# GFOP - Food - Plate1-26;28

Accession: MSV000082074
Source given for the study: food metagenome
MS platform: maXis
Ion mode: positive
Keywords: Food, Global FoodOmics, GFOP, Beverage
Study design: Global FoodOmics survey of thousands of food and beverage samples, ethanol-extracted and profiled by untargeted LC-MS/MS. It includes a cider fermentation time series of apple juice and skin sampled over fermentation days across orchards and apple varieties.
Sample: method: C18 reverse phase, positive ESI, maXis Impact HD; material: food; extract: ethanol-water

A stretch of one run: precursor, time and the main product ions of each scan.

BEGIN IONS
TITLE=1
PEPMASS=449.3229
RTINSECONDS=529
333.240 26
334.245 4
449.323 100
END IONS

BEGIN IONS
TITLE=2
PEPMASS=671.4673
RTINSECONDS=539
121.102 8
183.041 9
211.203 4
261.223 6
285.243 12
335.258 8
545.457 100
546.461 44
547.465 6
575.508 3
END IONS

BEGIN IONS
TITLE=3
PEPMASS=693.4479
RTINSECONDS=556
148.997 35
311.259 12
545.455 15
549.489 91
550.491 47
567.438 33
568.444 13
571.473 100
572.473 17
693.449 36
END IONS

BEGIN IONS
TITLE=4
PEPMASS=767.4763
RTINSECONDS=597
195.003 100
573.489 18
574.491 8
575.497 5
595.470 9
596.468 5
597.490 23
598.490 6
599.499 6
767.468 47
END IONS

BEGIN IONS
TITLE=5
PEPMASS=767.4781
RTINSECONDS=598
195.003 100
573.487 15
574.496 8
575.494 4
595.473 9
596.472 4
597.487 15
598.489 7
599.496 4
767.475 49
END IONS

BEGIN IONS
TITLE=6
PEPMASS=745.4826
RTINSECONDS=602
148.997 93
184.073 30
573.488 100
574.492 46
597.489 23
601.520 28
602.522 15
619.469 68
620.473 27
745.479 78
END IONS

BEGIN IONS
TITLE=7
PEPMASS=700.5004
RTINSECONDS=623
121.102 8
148.998 10
183.043 7
237.221 7
559.473 12
571.468 11
573.487 100
574.491 43
575.498 13
697.469 8
END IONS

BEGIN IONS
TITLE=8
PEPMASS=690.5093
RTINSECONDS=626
109.101 4
148.998 40
183.042 5
239.238 4
313.273 4
439.224 6
547.471 100
548.474 38
549.479 6
569.455 31
END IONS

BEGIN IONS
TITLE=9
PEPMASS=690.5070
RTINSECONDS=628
109.100 5
123.116 4
148.997 44
183.041 6
239.242 5
313.271 4
547.474 100
548.475 34
549.480 5
569.454 35
END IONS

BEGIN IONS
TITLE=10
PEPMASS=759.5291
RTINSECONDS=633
183.040 3
184.073 19
239.236 5
261.219 3
313.274 3
335.264 3
547.473 3
573.489 100
574.492 39
575.494 8
END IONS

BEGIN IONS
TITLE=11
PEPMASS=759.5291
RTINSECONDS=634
135.117 2
183.041 5
184.072 15
239.240 4
261.220 3
313.275 4
335.257 2
573.488 100
574.492 35
575.496 8
END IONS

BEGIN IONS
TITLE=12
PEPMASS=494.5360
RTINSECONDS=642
242.247 5
270.277 5
312.325 4
336.803 4
494.534 100
END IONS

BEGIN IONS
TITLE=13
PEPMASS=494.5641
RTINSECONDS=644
270.281 4
494.563 100
END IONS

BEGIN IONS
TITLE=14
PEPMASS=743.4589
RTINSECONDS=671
148.998 36
301.211 10
465.240 17
487.216 11
573.489 24
574.491 10
599.504 34
600.509 11
621.485 25
743.460 100
END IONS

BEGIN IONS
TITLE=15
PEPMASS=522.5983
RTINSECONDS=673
270.314 3
522.597 100
END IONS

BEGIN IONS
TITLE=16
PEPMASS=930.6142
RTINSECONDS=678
417.248 6
475.284 5
533.333 4
649.414 4
707.463 5
743.461 7
744.463 4
823.537 4
928.136 6
930.618 100
END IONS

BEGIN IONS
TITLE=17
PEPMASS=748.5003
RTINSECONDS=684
148.997 100
465.234 9
467.254 12
599.503 32
600.509 12
621.486 69
622.488 24
623.499 8
745.467 30
748.498 40
END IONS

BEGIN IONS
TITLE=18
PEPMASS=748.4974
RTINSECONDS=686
148.997 100
167.009 7
465.235 7
599.503 26
600.506 8
621.484 62
622.486 20
623.491 7
745.468 21
748.496 34
END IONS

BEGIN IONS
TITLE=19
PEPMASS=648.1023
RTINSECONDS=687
115.966 6
409.260 8
533.334 6
621.413 5
648.102 100
END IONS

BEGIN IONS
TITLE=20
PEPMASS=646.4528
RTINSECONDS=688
475.287 96
481.296 61
632.083 100
633.099 59
END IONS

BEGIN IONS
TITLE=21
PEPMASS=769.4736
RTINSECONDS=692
170.979 10
195.003 6
325.210 5
327.228 7
465.244 5
467.255 5
489.232 8
599.511 4
767.461 7
769.475 100
END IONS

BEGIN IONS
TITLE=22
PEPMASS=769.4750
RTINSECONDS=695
195.002 6
323.198 5
325.211 6
327.230 6
467.252 6
469.269 5
487.218 4
489.237 7
767.466 7
769.476 100
END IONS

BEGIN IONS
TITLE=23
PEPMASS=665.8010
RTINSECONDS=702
389.253 66
417.248 84
476.290 59
591.377 100
621.415 60
649.414 63
651.437 70
651.771 78
652.102 70
END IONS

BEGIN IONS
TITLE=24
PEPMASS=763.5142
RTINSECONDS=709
59.066 6
101.071 100
102.072 9
195.002 7
487.212 5
573.487 5
574.490 5
575.497 5
760.437 15
761.440 9
END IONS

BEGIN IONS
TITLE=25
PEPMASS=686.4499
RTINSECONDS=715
423.257 6
452.288 7
475.283 9
670.780 6
686.454 100
END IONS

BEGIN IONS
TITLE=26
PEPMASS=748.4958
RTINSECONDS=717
148.997 100
465.234 12
599.504 36
621.485 79
622.487 30
623.494 8
744.465 8
745.469 34
746.477 11
748.496 46
END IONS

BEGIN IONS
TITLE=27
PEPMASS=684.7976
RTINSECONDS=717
417.248 45
475.292 57
481.307 59
649.411 100
650.414 56
670.784 57
671.121 58
671.447 57
END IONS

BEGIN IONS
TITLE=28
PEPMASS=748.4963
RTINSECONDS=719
148.998 100
465.239 11
599.502 35
600.510 12
621.485 86
622.489 30
623.498 11
745.467 35
746.472 9
748.498 41
END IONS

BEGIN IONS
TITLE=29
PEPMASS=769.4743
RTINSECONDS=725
170.977 3
323.196 6
327.226 6
465.237 4
467.257 3
487.216 8
489.234 4
491.250 4
767.470 5
769.476 100
END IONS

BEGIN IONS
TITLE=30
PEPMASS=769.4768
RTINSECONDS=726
170.981 4
323.198 4
325.211 4
327.227 5
465.237 6
469.269 4
487.221 11
491.255 3
767.460 7
769.475 100
END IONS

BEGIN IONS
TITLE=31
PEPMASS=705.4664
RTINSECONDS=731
394.242 6
452.283 6
475.287 8
533.331 7
591.377 13
649.411 7
690.134 7
690.466 9
690.796 7
705.463 100
END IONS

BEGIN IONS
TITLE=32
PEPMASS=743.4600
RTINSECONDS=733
148.997 19
170.980 6
301.211 9
323.196 7
465.239 16
487.220 10
599.503 12
600.506 6
621.485 15
743.461 100
END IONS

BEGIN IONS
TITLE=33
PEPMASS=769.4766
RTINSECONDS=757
170.978 9
327.231 7
487.218 6
767.453 6
769.476 100
END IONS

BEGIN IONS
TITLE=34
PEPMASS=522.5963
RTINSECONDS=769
270.308 2
522.596 100
END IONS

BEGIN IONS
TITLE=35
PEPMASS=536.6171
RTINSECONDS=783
282.281 12
536.615 100
END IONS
